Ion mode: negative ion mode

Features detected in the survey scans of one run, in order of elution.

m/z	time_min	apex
442.927	27.40	1.8e3
1074.310	27.40	1.7e3
180.973	27.40	1.5e3
579.149	27.40	1.1e3
248.961	27.43	1.4e3
725.230	27.43	1.1e3
433.115	27.43	9.9e2
448.117	27.43	9.8e2
362.599	27.47	6.2e3
597.184	27.47	3.7e3
241.734	27.47	3.0e3
947.453	27.47	2.5e3
728.388	27.47	2.1e3
449.167	27.47	1.4e3
805.122	27.47	1.4e3
861.171	27.47	1.1e3
793.184	27.50	6.3e3
162.954	27.50	3.8e3
855.155	27.50	2.4e3
613.236	27.50	2.0e3
726.170	27.50	1.3e3
949.163	27.50	1.1e3
1015.155	27.50	1.1e3
907.178	27.50	9.9e2
839.190	27.54	9.8e3
945.167	27.54	6.2e3
761.173	27.54	6.1e3
947.165	27.54	5.2e3
1314.607	27.54	1.9e3
923.145	27.54	1.3e3
385.602	27.54	1.2e3
878.339	27.54	1.1e3
367.104	27.57	2.4e3
649.368	27.57	1.8e3
603.112	27.57	1.2e3
652.026	27.57	1.1e3
225.062	27.57	1.0e3
559.208	27.60	1.2e3
1075.316	27.60	1.0e3
577.252	27.64	4.4e3
